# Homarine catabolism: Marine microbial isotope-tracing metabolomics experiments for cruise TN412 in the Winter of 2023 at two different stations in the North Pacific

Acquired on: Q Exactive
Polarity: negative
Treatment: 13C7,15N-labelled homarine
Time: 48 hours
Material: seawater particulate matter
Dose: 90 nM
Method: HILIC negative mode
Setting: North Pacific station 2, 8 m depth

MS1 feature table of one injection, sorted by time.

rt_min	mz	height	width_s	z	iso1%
13.55	117.019	6.0e4	7	-	-
13.57	66.009	3.7e5	13	-	-
13.57	121.040	1.7e5	14	-	-
13.57	160.051	1.2e5	11	-	-
13.57	101.023	1.1e5	29	-	-
13.57	135.030	6.7e4	9	-	-
13.57	94.963	5.7e4	32	-	-
13.57	112.039	5.4e4	10	-	-
13.57	274.909	4.6e4	20	-	-
13.57	93.045	4.4e4	9	-	-
13.58	177.040	5.3e4	9	-	-
13.58	162.959	4.2e4	20	-	-
13.60	138.019	5.2e4	25	-	-
13.62	253.903	4.2e4	8	-	-
13.65	165.019	4.2e4	11	-	-
13.66	61.017	1.9e5	15	-	-
13.66	257.921	5.6e4	48	-	-
13.71	213.074	1.4e5	12	-	-
13.73	333.060	5.9e4	9	-	-
13.73	231.049	4.4e4	9	-	-
13.76	180.958	2.6e5	10	-	-
13.76	122.967	2.5e5	4	-	-
13.76	156.942	2.0e5	101	-	-
13.76	246.930	1.3e5	4	-	-
13.76	89.023	1.2e5	12	-	-
13.76	222.915	7.8e4	18	-	-
13.76	182.955	7.3e4	4	-	-
13.77	115.014	4.9e4	14	-	-
13.77	97.003	4.4e4	20	-	-
13.79	82.040	4.0e5	25	-	-
13.81	105.045	4.4e5	5	-	-
13.81	117.020	6.6e4	5	-	-
13.82	176.057	5.4e4	4	-	-
13.82	167.057	4.3e4	24	-	-
13.87	175.024	1.6e5	8	-	-
13.87	61.036	8.0e4	53	-	-
13.88	105.045	4.7e5	9	-	-
13.88	123.055	3.3e5	25	-	-
13.88	93.045	4.3e4	13	-	-
13.90	245.914	5.5e4	11	-	-
13.93	103.003	2.2e5	8	-	-
13.95	115.003	9.1e4	11	-	-
13.96	179.056	2.7e5	9	1	10
13.96	61.017	1.9e5	15	-	-
13.98	61.017	3.9e5	9	-	-
13.99	121.029	1.8e5	12	-	-
14.01	213.074	1.3e5	4	-	-
14.01	137.027	6.7e4	10	-	-
14.01	71.013	5.4e4	40	-	-
14.06	214.933	9.1e4	44	-	-
14.09	82.029	4.5e5	23	1	5
14.09	61.027	6.9e4	29	-	-
14.09	141.030	4.5e4	12	-	-
14.10	81.045	4.2e5	27	-	-
14.10	116.034	5.5e4	53	-	-
14.10	245.914	5.0e4	7	-	-
14.10	173.977	4.7e4	38	-	-
14.10	126.030	4.4e4	24	-	-
14.13	137.071	6.0e4	45	-	-
14.13	190.062	5.7e4	14	-	-
14.13	207.088	4.9e4	42	-	-
14.15	97.040	1.8e5	26	-	-
14.15	238.949	9.8e4	106	-	-
14.17	162.078	1.1e5	44	-	-
14.17	149.054	6.4e4	26	-	-
14.17	258.944	4.6e4	19	-	-
14.17	187.073	4.2e4	14	-	-
14.18	241.084	7.1e4	47	-	-
14.20	207.953	4.7e4	13	-	-
14.21	76.990	3.7e5	183	-	-
14.21	257.921	4.9e4	36	-	-
14.24	237.089	9.8e4	12	-	-
14.24	146.046	7.8e4	36	-	-
14.24	149.962	6.0e4	26	-	-
14.24	201.089	4.4e4	16	-	-
14.26	61.001	3.9e5	18	-	-
14.26	98.024	2.4e5	60	-	-
14.26	190.073	1.8e5	32	-	-
14.26	150.030	1.3e5	38	-	-
14.26	213.089	9.0e4	13	-	-
14.26	191.057	8.8e4	16	-	-
14.26	132.019	8.7e4	13	-	-
14.26	243.100	8.1e4	38	-	-
14.26	191.975	6.5e4	89	-	-
14.26	61.004	6.5e4	38	-	-
14.26	149.035	6.2e4	46	-	-
14.26	226.073	6.1e4	30	-	-
14.26	97.003	6.1e4	56	-	-
14.26	141.066	5.7e4	13	-	-
14.26	64.005	5.2e4	9	-	-
14.26	149.071	4.7e4	12	-	-
14.26	112.051	4.4e4	17	-	-
14.26	155.045	4.3e4	12	-	-
14.27	322.919	5.7e4	84	-	-
14.29	198.956	9.2e4	85	-	-
14.29	72.992	6.5e4	32	-	-
14.29	66.017	4.7e4	16	-	-
14.30	113.035	1.3e5	29	-	-
14.30	223.073	4.6e4	29	-	-
14.32	99.019	2.1e5	57	-	-
